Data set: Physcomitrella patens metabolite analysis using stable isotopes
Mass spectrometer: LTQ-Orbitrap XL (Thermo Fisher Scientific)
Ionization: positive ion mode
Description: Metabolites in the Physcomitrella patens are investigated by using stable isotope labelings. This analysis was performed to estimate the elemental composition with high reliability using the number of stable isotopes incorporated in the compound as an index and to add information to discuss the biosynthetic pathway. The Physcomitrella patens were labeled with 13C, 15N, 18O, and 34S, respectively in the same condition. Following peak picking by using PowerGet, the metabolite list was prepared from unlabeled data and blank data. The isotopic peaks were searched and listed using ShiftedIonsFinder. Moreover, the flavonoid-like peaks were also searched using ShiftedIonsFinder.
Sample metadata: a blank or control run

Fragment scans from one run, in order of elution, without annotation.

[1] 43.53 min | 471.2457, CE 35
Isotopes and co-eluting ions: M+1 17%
strong (>30%): 218.004 430.078
medium (5-30%): 177.028 384.357 425.444 446.967 447.761 453.185
weak (<5%): 243.064 247.749 258.146 261.887 359.769 407.360 408.424 424.823 428.506 445.819

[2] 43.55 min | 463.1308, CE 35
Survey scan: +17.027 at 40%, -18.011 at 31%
strong (>30%): 370.963 445.018
medium (5-30%): 149.096 166.901 193.130 207.109 223.194 296.902 399.017 416.420 417.065 426.413 427.109 442.996 444.351 445.934 446.857
weak (<5%): 425.315

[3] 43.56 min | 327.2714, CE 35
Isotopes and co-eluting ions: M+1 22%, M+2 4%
strong (>30%): 309.206
medium (5-30%): 213.252 291.206
weak (<5%): 97.067 111.132 129.145 143.166 199.243 227.160 245.127 250.841 267.312 269.157 280.941 286.135

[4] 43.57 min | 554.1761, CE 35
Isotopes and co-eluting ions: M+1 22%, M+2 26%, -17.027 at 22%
strong (>30%): 370.979 536.129
medium (5-30%): 195.106 318.788 347.301 354.354 396.118 403.138 476.502 489.653 491.107 509.292 510.104 512.944 517.377 518.559 531.734 537.044

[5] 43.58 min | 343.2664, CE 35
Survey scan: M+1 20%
strong (>30%): 325.296
medium (5-30%): 109.133 151.055 249.272 298.169 301.162 307.048
weak (<5%): 110.986 123.056 137.148 165.010 231.149 238.894 247.182 280.136 297.230 301.814 326.942

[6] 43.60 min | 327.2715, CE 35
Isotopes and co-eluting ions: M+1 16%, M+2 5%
strong (>30%): 309.252
medium (5-30%): 213.246 227.069 251.002 281.180 283.229 285.985 310.332
weak (<5%): 111.149 155.127 265.323 267.212 268.057 269.088 285.213 286.973 291.210 311.151

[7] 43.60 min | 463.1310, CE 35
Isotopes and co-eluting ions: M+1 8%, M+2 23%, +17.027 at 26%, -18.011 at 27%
strong (>30%): 444.948
medium (5-30%): 194.227 196.096 209.212 210.141 225.788 301.306 361.261 371.065 381.283 409.481 417.225 421.825 427.424 430.192 439.685 445.800 453.932

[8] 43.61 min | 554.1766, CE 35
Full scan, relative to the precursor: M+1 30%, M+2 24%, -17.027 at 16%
strong (>30%): 371.159 380.977 490.997 493.988 508.011 509.042 518.161 519.082 535.215 536.384
medium (5-30%): 430.987 437.528 438.523 455.403 469.507 514.240 538.017 545.156

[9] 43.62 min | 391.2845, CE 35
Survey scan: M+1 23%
strong (>30%): 149.001 278.970
medium (5-30%): 167.095 260.242 260.872 298.812 333.148 373.179 374.077
weak (<5%): 139.160 195.196 228.246 317.163 324.404 327.187 331.276 344.782 370.348

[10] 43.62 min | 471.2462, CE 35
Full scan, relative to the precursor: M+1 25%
strong (>30%): 218.020 430.076
medium (5-30%): 177.008 228.966 384.088 407.182 425.151 429.439 446.528 452.176 453.221
weak (<5%): 195.033 242.782 285.964 382.473 408.263 411.305 412.154

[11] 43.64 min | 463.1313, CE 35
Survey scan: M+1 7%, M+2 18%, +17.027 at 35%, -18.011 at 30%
strong (>30%): 371.074 444.978
medium (5-30%): 149.108 167.056 171.105 193.067 207.171 223.108 296.991 399.154 403.213 416.304 417.197 421.297 427.087 444.305 445.940 447.140

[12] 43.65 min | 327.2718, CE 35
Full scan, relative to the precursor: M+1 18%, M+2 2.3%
strong (>30%): 309.202
medium (5-30%): 213.165 249.233
weak (<5%): 129.094 143.118 227.265 251.154 267.172 281.074 291.342 310.091

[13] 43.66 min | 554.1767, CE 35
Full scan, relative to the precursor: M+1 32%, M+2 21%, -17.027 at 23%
strong (>30%): 370.749 508.054 535.967
medium (5-30%): 367.296 389.766 412.221 439.382 473.335 479.457 480.493 491.428 502.178 505.309 509.058 512.228 519.035 523.400 536.855

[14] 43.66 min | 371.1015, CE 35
strong (>30%): 355.052
medium (5-30%): 353.259
weak (<5%): 259.050 325.228

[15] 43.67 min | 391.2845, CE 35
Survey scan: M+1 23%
strong (>30%): 149.041 279.014
medium (5-30%): 167.060 346.008 373.210
weak (<5%): 196.093 297.143 299.057 327.170 330.945 333.244 344.706

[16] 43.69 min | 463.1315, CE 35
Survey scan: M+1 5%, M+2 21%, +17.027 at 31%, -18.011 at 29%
strong (>30%): 370.952 444.246 444.989
medium (5-30%): 149.093 166.902 171.149 193.215 223.107 297.024 381.169 399.070 401.167 416.326 417.159 418.100 422.011 427.174 445.954

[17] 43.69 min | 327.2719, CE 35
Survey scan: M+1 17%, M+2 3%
strong (>30%): 309.239
medium (5-30%): 249.164 285.795
weak (<5%): 143.084 155.198 169.199 199.076 213.241 245.137 251.011 281.329 291.347

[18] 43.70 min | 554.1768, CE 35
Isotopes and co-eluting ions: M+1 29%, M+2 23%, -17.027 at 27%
strong (>30%): 371.079 491.229 493.527 535.341 536.289
medium (5-30%): 193.225 253.084 434.066 449.672 467.463 474.420 477.487 504.956 509.439 510.273 518.627 519.255 537.275

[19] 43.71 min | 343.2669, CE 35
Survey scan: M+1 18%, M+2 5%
strong (>30%): 325.211
medium (5-30%): 175.117 249.299 297.148 298.270 301.262 307.180
weak (<5%): 123.071 137.138 150.941 203.143 247.296 255.080 269.163 280.349 301.994 303.115 326.335

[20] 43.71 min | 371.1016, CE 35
strong (>30%): 355.063
medium (5-30%): 352.996
weak (<5%): 147.021 241.072 259.070 325.104

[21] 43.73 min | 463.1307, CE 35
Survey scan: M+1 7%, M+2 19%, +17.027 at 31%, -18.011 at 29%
strong (>30%): 370.948 444.957
medium (5-30%): 149.139 166.811 171.160 193.126 207.190 223.172 297.039 399.309 416.965 417.816 427.134 442.989 444.222 446.009
weak (<5%): 209.210 380.899

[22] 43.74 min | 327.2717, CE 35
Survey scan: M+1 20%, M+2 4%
strong (>30%): 309.201
medium (5-30%): 213.101 249.283 281.250
weak (<5%): 123.116 129.059 141.127 185.143 227.094 250.959 284.257 291.192 299.137

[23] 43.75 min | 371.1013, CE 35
strong (>30%): 355.052
medium (5-30%): 353.377
weak (<5%): 146.996 258.715 325.061 335.255 352.751

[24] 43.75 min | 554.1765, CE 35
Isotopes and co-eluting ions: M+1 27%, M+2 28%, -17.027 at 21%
strong (>30%): 371.188 473.259 535.378 536.192 537.078
medium (5-30%): 300.852 321.301 364.297 407.148 433.060 482.027 491.115 508.181 509.010 512.694 518.374 521.432 533.151

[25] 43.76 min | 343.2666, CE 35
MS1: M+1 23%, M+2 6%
strong (>30%): 325.368
medium (5-30%): 123.115 175.181 301.302 307.324 324.734
weak (<5%): 164.923 247.249 255.133 268.746 271.207 280.280 283.211 297.322 298.116 314.062 315.269 319.933

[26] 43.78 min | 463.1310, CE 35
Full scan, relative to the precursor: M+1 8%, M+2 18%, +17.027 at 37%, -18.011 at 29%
strong (>30%): 371.027 444.957
medium (5-30%): 149.124 166.842 171.122 193.183 207.020 223.100 296.999 380.997 398.994 417.249 421.013 443.179 444.137 445.986
weak (<5%): 209.164 418.173

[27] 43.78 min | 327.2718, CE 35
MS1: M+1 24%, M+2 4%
strong (>30%): 309.230
medium (5-30%): 227.214 250.911
weak (<5%): 129.118 155.139 198.989 213.094 231.130 253.060 281.132 286.099 291.103 299.070

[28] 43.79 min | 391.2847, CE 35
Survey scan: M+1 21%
strong (>30%): 149.055 279.010
medium (5-30%): 167.143 260.752 298.973 327.315 328.065 345.007 347.122 355.157 373.322
weak (<5%): 169.082 195.104 257.211 260.104 297.094 359.809 382.103

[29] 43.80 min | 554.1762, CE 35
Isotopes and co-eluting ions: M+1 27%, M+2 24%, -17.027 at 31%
strong (>30%): 370.936 507.350 509.000 517.961 518.976 535.604 536.407
medium (5-30%): 241.058 318.689 410.136 431.309 453.806 465.273 491.325 494.149 505.912 508.215 533.693

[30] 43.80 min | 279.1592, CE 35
strong (>30%): 149.116 166.960 193.066 221.095 235.030
medium (5-30%): 205.010 207.082 209.071 237.284 243.300 253.058 261.235 263.097
weak (<5%): 95.112 109.040 113.085 179.193 201.140

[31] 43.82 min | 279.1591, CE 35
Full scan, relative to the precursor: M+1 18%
strong (>30%): 149.045 166.976
medium (5-30%): 193.027 204.939 221.104 235.068 261.187 263.156 265.014
weak (<5%): 168.092 194.023 207.079 209.168 236.023 237.063 243.299 249.205 252.817

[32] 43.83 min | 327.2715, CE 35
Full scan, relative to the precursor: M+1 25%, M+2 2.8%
strong (>30%): 309.197
medium (5-30%): 213.255 249.147 251.024 291.247
weak (<5%): 129.153 131.034 227.260 281.011

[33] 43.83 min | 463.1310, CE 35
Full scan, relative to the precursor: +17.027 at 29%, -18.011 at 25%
strong (>30%): 193.030 208.197 399.051 403.992 427.244 445.268
medium (5-30%): 211.250 269.278 308.226 403.194 405.069 408.195 417.428 422.430 426.384 429.145 432.106 440.423

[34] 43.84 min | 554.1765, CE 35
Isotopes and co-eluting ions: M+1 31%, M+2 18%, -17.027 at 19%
strong (>30%): 370.915 490.711 508.167 509.202 535.474 536.422
medium (5-30%): 251.298 286.079 311.270 336.913 340.739 448.878 473.174 491.325 493.200 517.975 519.032 537.174

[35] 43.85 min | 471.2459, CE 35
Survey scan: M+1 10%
strong (>30%): 217.912 430.063
medium (5-30%): 176.968 384.148 452.990
weak (<5%): 194.916 243.068 247.878 313.891 331.022 411.290 425.042 445.489

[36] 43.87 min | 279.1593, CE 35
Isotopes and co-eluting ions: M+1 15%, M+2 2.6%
strong (>30%): 149.071 166.984 265.166
medium (5-30%): 193.045 204.991 207.095 221.014 235.029 249.008 261.291 263.119
weak (<5%): 194.057 201.086 209.184 222.026 236.012 237.086 253.058

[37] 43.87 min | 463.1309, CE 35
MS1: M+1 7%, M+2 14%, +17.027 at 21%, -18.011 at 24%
strong (>30%): 444.481 445.145
medium (5-30%): 141.057 194.052 208.978 223.119 322.280 363.241 371.250 381.171 399.145 417.380 418.181 427.112 428.986 446.098 447.755 457.482

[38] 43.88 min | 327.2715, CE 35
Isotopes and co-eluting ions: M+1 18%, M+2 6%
strong (>30%): 309.227
medium (5-30%): 213.162 251.051 281.202 291.152
weak (<5%): 143.171 155.105 227.224 239.182

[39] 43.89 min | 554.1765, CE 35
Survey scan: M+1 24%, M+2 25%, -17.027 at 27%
strong (>30%): 371.127 491.137 509.080 518.989 535.622 536.369
medium (5-30%): 223.140 295.025 335.237 337.264 355.381 424.103 448.896 459.091 473.521 517.837 523.236 537.041

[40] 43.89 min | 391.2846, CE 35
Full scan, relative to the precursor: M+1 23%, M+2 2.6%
strong (>30%): 149.058 278.996 373.196
medium (5-30%): 167.096 259.745 298.985 345.031 355.022 363.289
weak (<5%): 209.155 216.781 237.222 288.050 327.199 335.191 345.894 350.025 382.042

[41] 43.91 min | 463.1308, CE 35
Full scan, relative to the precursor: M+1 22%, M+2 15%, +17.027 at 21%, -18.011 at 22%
strong (>30%): 371.120 444.965
medium (5-30%): 149.087 167.015 171.145 195.133 207.105 223.145 296.998 370.444 399.059 416.099 417.024 422.064 426.792 443.389 444.273 446.116

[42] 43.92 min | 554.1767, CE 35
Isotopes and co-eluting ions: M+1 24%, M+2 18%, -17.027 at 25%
strong (>30%): 371.051 535.835 536.760
medium (5-30%): 200.026 313.178 354.434 388.308 445.521 473.003 479.373 490.512 491.428 495.461 508.367 509.464 517.721 518.577 519.480

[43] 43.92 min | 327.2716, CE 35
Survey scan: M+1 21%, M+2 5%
strong (>30%): 309.274
medium (5-30%): 249.105 250.863
weak (<5%): 129.111 141.069 212.983 227.244 285.762 291.351

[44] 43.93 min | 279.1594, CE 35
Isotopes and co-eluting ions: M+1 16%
strong (>30%): 167.041 193.071 221.070 235.143 261.164 262.976
medium (5-30%): 95.095 109.110 123.100 149.113 201.127 204.880 207.125 209.037 237.108 239.007 253.144
weak (<5%): 113.034

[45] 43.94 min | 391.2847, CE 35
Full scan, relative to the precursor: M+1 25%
strong (>30%): 149.130 278.908 373.242
medium (5-30%): 166.964 299.022 326.960 327.945 329.148 331.731 345.252 349.124 374.241
weak (<5%): 168.959 310.077 330.963 333.366 346.131 347.732

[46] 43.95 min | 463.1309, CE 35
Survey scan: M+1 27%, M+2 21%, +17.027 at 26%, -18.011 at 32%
strong (>30%): 370.979 444.996
medium (5-30%): 149.061 166.821 207.231 223.200 256.966 297.029 398.370 399.166 416.121 417.004 427.044 443.260 444.288 446.178
weak (<5%): 381.419 422.073

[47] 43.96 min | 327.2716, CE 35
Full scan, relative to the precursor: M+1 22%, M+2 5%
strong (>30%): 309.246
medium (5-30%): 249.315
weak (<5%): 129.074 169.172 174.995 199.137 213.226 227.213 231.127 250.862 281.182 291.230 299.135

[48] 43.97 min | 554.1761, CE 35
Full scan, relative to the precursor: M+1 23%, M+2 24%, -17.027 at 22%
strong (>30%): 371.034 535.526 536.431
medium (5-30%): 289.207 326.268 335.348 353.165 367.403 416.082 465.503 491.425 492.555 507.993 509.094 523.301 526.023 537.264 545.225

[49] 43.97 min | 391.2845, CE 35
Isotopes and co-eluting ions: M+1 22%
strong (>30%): 149.001 167.025 279.052
medium (5-30%): 259.828 327.106 329.105 345.023 373.212 374.275
weak (<5%): 121.150 315.245 328.141 333.261 335.112 346.816 349.209 355.365 370.914

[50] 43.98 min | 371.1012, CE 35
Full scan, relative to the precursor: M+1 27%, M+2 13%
strong (>30%): 355.034
medium (5-30%): 353.047
weak (<5%): 259.079 325.214 352.374

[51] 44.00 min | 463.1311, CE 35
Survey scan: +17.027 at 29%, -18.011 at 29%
strong (>30%): 370.964 444.971
medium (5-30%): 149.094 166.937 171.092 193.142 223.011 281.050 297.004 398.921 416.270 417.124 418.111 427.106 443.660 444.355 446.215
weak (<5%): 207.099

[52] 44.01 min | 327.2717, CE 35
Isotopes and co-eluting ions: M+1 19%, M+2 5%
strong (>30%): 309.186
medium (5-30%): 249.140
weak (<5%): 137.087 227.178 250.948 281.208 286.168 291.236

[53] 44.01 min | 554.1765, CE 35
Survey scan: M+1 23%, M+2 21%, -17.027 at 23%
strong (>30%): 371.011 473.389 491.228 535.681 536.522
medium (5-30%): 223.053 256.258 395.097 448.849 459.556 467.150 483.023 490.577 504.763 509.202 510.045 518.686 523.605

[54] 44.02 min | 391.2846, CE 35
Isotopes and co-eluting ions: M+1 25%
strong (>30%): 149.044
medium (5-30%): 167.004 279.030 354.751 373.053 373.912
weak (<5%): 120.889 139.087 214.020 299.053 327.063 329.151 331.124 349.677 350.293 360.277

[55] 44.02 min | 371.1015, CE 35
strong (>30%): 355.081
medium (5-30%): 353.200
weak (<5%): 325.215 352.407

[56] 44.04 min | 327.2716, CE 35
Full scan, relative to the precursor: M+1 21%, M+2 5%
strong (>30%): 309.253
medium (5-30%): 213.162 249.313 281.116 283.260 291.246 310.247
weak (<5%): 124.985 129.109 227.190 251.296 265.295 269.156 282.325 285.291 286.058 289.996 295.254

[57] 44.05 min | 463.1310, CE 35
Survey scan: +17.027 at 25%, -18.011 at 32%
strong (>30%): 444.717
medium (5-30%): 169.119 195.185 219.128 297.219 335.087 345.413 359.146 375.140 382.113 398.374 399.908 401.399 403.410 416.857 418.257 427.219 446.277

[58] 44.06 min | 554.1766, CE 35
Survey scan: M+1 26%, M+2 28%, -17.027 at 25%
strong (>30%): 371.103 491.367 518.947 536.268
medium (5-30%): 186.019 366.423 424.201 431.375 463.119 470.802 473.265 493.654 495.494 496.232 510.178 524.271 535.168 537.332

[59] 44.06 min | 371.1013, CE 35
strong (>30%): 355.040
weak (<5%): 353.268

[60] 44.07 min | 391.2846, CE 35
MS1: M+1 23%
strong (>30%): 149.133 278.949
medium (5-30%): 123.045 167.021 299.165 328.924 345.262 348.751 373.302
weak (<5%): 261.121 277.218 328.013 333.217 341.731 349.846 355.369 363.305 370.893

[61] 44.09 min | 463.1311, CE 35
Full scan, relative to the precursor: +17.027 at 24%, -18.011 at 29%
strong (>30%): 371.089 444.925
medium (5-30%): 149.174 166.802 192.996 223.113 297.001 328.839 381.215 399.001 400.079 416.776 426.701 443.478 445.988
weak (<5%): 207.034 420.477 427.399

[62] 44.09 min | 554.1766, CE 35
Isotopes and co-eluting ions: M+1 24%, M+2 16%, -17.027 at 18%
strong (>30%): 371.033 491.288 518.825 536.461
medium (5-30%): 295.304 382.155 395.019 424.514 449.081 451.473 460.211 508.367 509.041 512.881 523.310 534.520 535.432 545.605

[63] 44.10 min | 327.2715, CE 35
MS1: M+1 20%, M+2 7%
strong (>30%): 309.146
medium (5-30%): 227.012 249.196
weak (<5%): 129.120 155.120 213.115 251.011 281.204 285.823 291.255

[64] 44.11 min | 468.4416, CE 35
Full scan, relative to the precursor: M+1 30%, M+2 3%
strong (>30%): 368.323
medium (5-30%): 311.272 328.253 412.372
weak (<5%): 450.147

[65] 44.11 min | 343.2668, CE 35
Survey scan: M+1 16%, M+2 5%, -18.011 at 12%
strong (>30%): 325.238
medium (5-30%): 109.075 123.122 301.254 307.046
weak (<5%): 175.091 193.196 249.212 280.254 297.165 298.200 312.183

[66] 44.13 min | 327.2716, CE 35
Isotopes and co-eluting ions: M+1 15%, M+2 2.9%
strong (>30%): 309.278
medium (5-30%): 249.237 283.312 291.085 310.181
weak (<5%): 123.081 199.010 213.186 227.163 265.090 269.209 281.123 286.956 311.216

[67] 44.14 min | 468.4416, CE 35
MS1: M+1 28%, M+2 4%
strong (>30%): 368.350
medium (5-30%): 311.366 328.346
weak (<5%): 412.413 449.889

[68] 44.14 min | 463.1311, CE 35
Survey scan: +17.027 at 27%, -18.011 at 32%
strong (>30%): 417.095 444.430 445.195
medium (5-30%): 193.156 207.022 226.954 240.288 249.290 296.991 308.159 322.379 372.459 382.350 390.308 399.336 403.445 422.057 442.301

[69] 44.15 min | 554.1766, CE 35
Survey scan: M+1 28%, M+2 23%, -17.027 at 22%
strong (>30%): 290.355 371.014 490.953 494.227 513.014 534.714 535.367 536.268
medium (5-30%): 339.074 364.870 421.153 439.007 440.282 463.094 473.400 475.847 510.044 518.167

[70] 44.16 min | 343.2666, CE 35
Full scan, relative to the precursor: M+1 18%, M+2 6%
strong (>30%): 325.175
medium (5-30%): 109.127 301.291 307.327
weak (<5%): 111.151 122.995 137.180 161.124 179.116 247.224 249.089 283.193 297.102 298.254 326.023

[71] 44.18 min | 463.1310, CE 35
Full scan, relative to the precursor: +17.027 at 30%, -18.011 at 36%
strong (>30%): 371.042 445.003
medium (5-30%): 149.141 166.983 193.067 207.082 223.108 296.958 399.069 416.820 421.897 427.020 443.356 444.299 446.416
weak (<5%): 281.104 397.727 423.202

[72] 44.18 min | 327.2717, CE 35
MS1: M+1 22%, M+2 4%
strong (>30%): 309.175
weak (<5%): 128.949 155.144 169.110 213.223 227.082 250.944 267.241 281.059 291.131

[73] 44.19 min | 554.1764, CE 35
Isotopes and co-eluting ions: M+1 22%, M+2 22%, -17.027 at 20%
strong (>30%): 337.222 371.054 491.339 496.348 507.997 512.758 518.554 524.454 535.592 536.470
medium (5-30%): 249.290 254.992 461.689 490.282 495.109 501.537 506.922 509.301

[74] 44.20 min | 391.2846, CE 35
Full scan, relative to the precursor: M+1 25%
strong (>30%): 149.114 278.949
medium (5-30%): 166.998 299.123 327.134 327.966 329.077 331.257 333.269 348.816 373.083
weak (<5%): 123.152 315.144 332.196 342.392 344.995 346.221 374.017
